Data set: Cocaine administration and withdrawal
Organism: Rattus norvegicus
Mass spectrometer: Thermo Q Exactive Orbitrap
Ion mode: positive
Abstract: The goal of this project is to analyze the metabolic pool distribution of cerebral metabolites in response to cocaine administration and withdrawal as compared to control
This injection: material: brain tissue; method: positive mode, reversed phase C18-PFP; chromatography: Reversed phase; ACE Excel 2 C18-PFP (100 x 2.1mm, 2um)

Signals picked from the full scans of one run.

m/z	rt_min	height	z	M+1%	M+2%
235.2	5.17	2.0e5	-	-	-
426.2	5.18	2.9e5	1	29	-
341.9	5.18	2.4e5	-	-	-
378.2	5.24	1.6e7	1	21	3
361.0	5.24	4.1e6	1	18	3
383.4	5.24	1.3e6	1	24	3
329.9	5.24	4.4e5	1	24	-
313.0	5.24	2.6e5	-	-	-
279.1	5.26	4.0e5	1	18	-
334.1	5.26	3.9e5	-	-	-
339.3	5.26	2.2e5	-	-	-
271.9	5.26	1.6e5	-	-	-
87.1	5.27	4.1e5	-	-	-
290.1	5.31	2.3e5	1	20	12
252.2	5.32	1.7e5	-	-	-
206.2	5.32	1.7e5	-	-	-
304.1	5.34	1.8e5	1	19	-
542.4	5.36	2.4e5	1	30	15
500.2	5.36	1.6e5	-	-	-
450.3	5.37	2.1e7	1	22	5
433.1	5.37	5.2e6	1	27	4
455.4	5.37	2.6e6	1	28	4
432.5	5.37	7.0e5	-	-	-
368.2	5.40	2.2e5	1	27	-
494.4	5.40	3.3e5	1	32	-
318.1	5.42	1.8e5	1	27	-
544.4	5.43	2.5e5	1	28	-
502.3	5.44	2.1e5	1	31	-
394.1	5.45	9.7e5	1	28	6
520.4	5.45	4.6e5	-	-	-
478.3	5.45	4.4e5	1	26	-
399.4	5.45	3.3e5	1	29	-
504.6	5.46	2.9e5	-	-	-
564.1	5.46	1.9e5	1	41	-
522.3	5.46	1.3e7	1	27	6
505.2	5.46	2.4e6	1	24	6
527.5	5.46	1.9e6	1	29	8
370.1	5.48	9.8e5	1	28	-
375.4	5.48	3.0e5	1	25	-
346.1	5.51	5.1e5	1	22	-
480.2	5.51	2.6e5	-	-	-
642.3	5.51	2.6e5	1	35	17
351.3	5.51	1.7e5	1	30	-
496.4	5.53	2.2e5	1	30	17
396.1	5.54	1.9e6	1	24	4
401.4	5.54	5.6e5	1	22	7
594.3	5.55	8.8e6	1	33	7
599.6	5.55	1.8e6	1	31	7
577.2	5.55	1.5e6	1	33	6
522.4	5.55	7.1e5	1	31	-
480.3	5.55	6.1e5	1	32	9
320.2	5.55	3.5e5	1	22	-
544.3	5.55	3.1e5	1	23	13
959.1	5.55	2.1e5	-	-	-
502.3	5.55	2.0e5	1	34	16
325.3	5.55	1.7e5	1	29	-
372.1	5.57	9.0e5	1	27	-
377.4	5.57	3.0e5	1	34	-
422.2	5.57	2.0e5	1	39	9
296.2	5.58	2.1e5	-	-	-
427.3	5.58	1.8e5	1	33	-
456.2	5.61	2.6e5	1	42	-
398.2	5.62	1.8e5	1	30	-
346.2	5.63	2.1e5	-	-	-
351.3	5.63	1.9e5	-	-	-
666.3	5.64	5.5e6	1	33	9
671.6	5.64	1.9e6	1	34	11
649.2	5.64	5.8e5	1	28	11
650.2	5.64	2.4e5	1	28	-
348.2	5.66	5.3e5	1	28	6
322.2	5.66	2.7e5	1	22	8
353.4	5.66	2.3e5	1	27	-
327.3	5.66	2.2e5	1	25	-
374.1	5.69	2.5e6	1	21	4
379.3	5.69	1.0e6	1	19	-
736.0	5.69	4.2e5	-	-	-
357.2	5.69	2.8e5	1	29	-
733.7	5.69	2.6e5	-	-	-
348.2	5.70	2.7e5	1	30	-
353.3	5.70	1.8e5	-	-	-
738.4	5.73	1.9e6	1	40	11
743.7	5.73	2.1e5	1	42	19
378.4	5.74	5.5e5	-	-	-
300.2	5.76	1.9e5	1	23	-
160.9	5.81	1.7e5	-	-	-
610.2	5.82	1.7e5	-	-	-
810.4	5.84	4.9e5	1	40	16
414.3	5.84	3.8e5	1	10	-
608.4	5.85	1.8e5	-	-	-
391.1	5.86	4.5e5	1	31	24
413.3	5.86	2.2e5	-	-	-
381.4	5.87	4.2e5	1	26	-
376.1	5.88	1.2e6	1	24	8
388.0	5.88	3.1e5	1	25	-
375.5	5.88	2.2e5	-	-	-
740.3	5.88	2.0e5	1	42	-
359.2	5.88	2.0e5	1	27	12
417.4	5.95	4.6e5	1	29	-
411.8	5.95	4.5e5	-	-	-
811.0	5.95	1.0e7	1	43	12
